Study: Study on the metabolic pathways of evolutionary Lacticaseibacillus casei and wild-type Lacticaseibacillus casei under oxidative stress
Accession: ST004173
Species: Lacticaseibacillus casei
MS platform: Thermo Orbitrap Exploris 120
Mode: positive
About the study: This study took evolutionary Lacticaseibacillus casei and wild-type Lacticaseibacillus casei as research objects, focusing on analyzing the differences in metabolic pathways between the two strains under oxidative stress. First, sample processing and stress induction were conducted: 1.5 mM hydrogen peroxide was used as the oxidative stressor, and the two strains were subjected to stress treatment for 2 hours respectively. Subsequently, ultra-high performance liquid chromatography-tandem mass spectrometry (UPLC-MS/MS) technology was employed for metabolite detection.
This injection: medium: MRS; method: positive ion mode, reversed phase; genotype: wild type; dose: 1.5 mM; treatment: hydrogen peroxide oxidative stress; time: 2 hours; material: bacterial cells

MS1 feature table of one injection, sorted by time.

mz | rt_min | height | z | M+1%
348.1769 | 3.06 | 7.3e6 | 1 | 17
515.2465 | 3.06 | 4.6e6 | 1 | 30
294.1452 | 3.06 | 4.4e6 | - | -
345.1450 | 3.06 | 2.8e6 | - | -
507.2545 | 3.06 | 2.8e6 | 2 | 85
546.7513 | 3.06 | 2.7e6 | 2 | 59
212.1338 | 3.06 | 2.6e6 | - | -
398.2040 | 3.06 | 2.5e6 | - | -
373.2447 | 3.06 | 2.2e6 | - | -
630.3098 | 3.06 | 2.0e6 | - | -
346.1979 | 3.07 | 7.0e6 | - | -
584.3050 | 3.07 | 6.5e6 | - | -
490.2285 | 3.07 | 3.8e6 | 2 | 61
855.3858 | 3.07 | 3.2e6 | 1 | 45
730.3377 | 3.07 | 3.2e6 | - | -
445.2426 | 3.07 | 3.0e6 | - | -
774.6974 | 3.07 | 2.8e6 | 3 | 111
542.7736 | 3.07 | 2.7e6 | - | -
235.6706 | 3.07 | 2.5e6 | - | -
458.2618 | 3.07 | 2.3e6 | - | -
837.4126 | 3.07 | 2.2e6 | 1 | 57
585.7831 | 3.07 | 6.3e6 | 2 | 71
339.6643 | 3.07 | 4.4e6 | - | -
731.3239 | 3.07 | 2.9e6 | 1 | 50
381.6933 | 3.07 | 2.5e6 | 2 | 51
399.2368 | 3.07 | 2.3e6 | - | -
845.3828 | 3.07 | 2.2e6 | 2 | 119
419.2100 | 3.07 | 2.1e6 | - | -
635.8058 | 3.08 | 1.3e7 | 2 | 63
485.3592 | 3.08 | 1.2e7 | 1 | 27
415.2387 | 3.08 | 5.6e6 | - | -
808.3972 | 3.08 | 5.0e6 | 2 | 97
745.8480 | 3.08 | 4.9e6 | 2 | 67
411.7275 | 3.08 | 4.2e6 | 2 | 35
543.2771 | 3.08 | 3.9e6 | - | -
377.2038 | 3.08 | 3.8e6 | - | -
625.2944 | 3.08 | 3.1e6 | 2 | 57
320.1822 | 3.08 | 2.5e6 | - | -
309.8228 | 3.08 | 2.4e6 | - | -
324.1560 | 3.08 | 2.4e6 | - | -
678.3223 | 3.08 | 2.2e6 | - | -
84.9289 | 3.08 | 2.2e6 | - | -
780.3929 | 3.08 | 2.1e6 | - | -
854.3980 | 3.08 | 3.0e6 | 2 | 76
317.6635 | 3.08 | 2.3e6 | - | -
288.1920 | 3.09 | 6.4e6 | - | -
696.6604 | 3.09 | 4.6e6 | 3 | 118
560.9268 | 3.09 | 4.1e6 | 3 | 97
622.2834 | 3.09 | 3.4e6 | 1 | 22
310.1406 | 3.09 | 2.8e6 | - | -
570.2701 | 3.09 | 2.8e6 | 2 | 84
661.3299 | 3.09 | 2.7e6 | 2 | 59
432.2402 | 3.09 | 2.7e6 | 2 | 43
323.6741 | 3.09 | 2.6e6 | - | -
207.6211 | 3.09 | 2.6e6 | - | -
559.2707 | 3.09 | 2.1e6 | - | -
180.1364 | 3.09 | 1.3e7 | - | -
256.1757 | 3.09 | 7.7e6 | - | -
419.2328 | 3.09 | 7.0e6 | 2 | 40
951.4552 | 3.09 | 5.9e6 | 2 | 107
261.1312 | 3.09 | 5.6e6 | - | -
753.8218 | 3.09 | 4.9e6 | 2 | 67
634.6385 | 3.09 | 3.3e6 | 3 | 86
334.1403 | 3.09 | 2.7e6 | - | -
770.3581 | 3.09 | 2.4e6 | 2 | 73
903.3896 | 3.09 | 2.4e6 | 2 | 93
551.2936 | 3.09 | 2.2e6 | - | -
659.3372 | 3.09 | 2.1e6 | - | -
359.2657 | 3.09 | 2.0e6 | - | -
768.3781 | 3.10 | 1.0e7 | 2 | 97
718.8564 | 3.10 | 6.5e6 | 2 | 83
759.8606 | 3.10 | 6.2e6 | 2 | 84
391.2080 | 3.10 | 4.8e6 | - | -
846.9158 | 3.10 | 3.7e6 | 2 | 107
467.2969 | 3.10 | 3.6e6 | - | -
338.1713 | 3.10 | 3.3e6 | - | -
324.1457 | 3.10 | 3.1e6 | - | -
293.1841 | 3.10 | 3.1e6 | - | -
726.3827 | 3.10 | 2.4e6 | - | -
470.2625 | 3.10 | 2.2e6 | - | -
550.7841 | 3.10 | 2.2e6 | - | -
369.2137 | 3.10 | 2.1e6 | - | -
660.3196 | 3.10 | 2.0e6 | - | -
588.9648 | 3.10 | 8.3e6 | 3 | 99
276.1500 | 3.10 | 5.4e6 | 2 | 34
440.7547 | 3.10 | 5.2e6 | 2 | 55
503.2464 | 3.10 | 4.6e6 | 1 | 28
497.7101 | 3.10 | 3.4e6 | 2 | 57
851.3887 | 3.10 | 3.3e6 | 2 | 84
739.3726 | 3.10 | 2.6e6 | 2 | 88
682.8086 | 3.10 | 2.5e6 | 2 | 81
667.3437 | 3.10 | 2.4e6 | - | -
421.2068 | 3.10 | 2.4e6 | - | -
278.6583 | 3.10 | 6.2e6 | 2 | 32
313.6610 | 3.10 | 5.9e6 | 2 | 24
270.1926 | 3.10 | 5.6e6 | - | -
626.3169 | 3.10 | 5.3e6 | - | -
203.1392 | 3.10 | 4.7e6 | - | -
346.2229 | 3.10 | 4.1e6 | - | -
444.5622 | 3.10 | 3.6e6 | 3 | 67
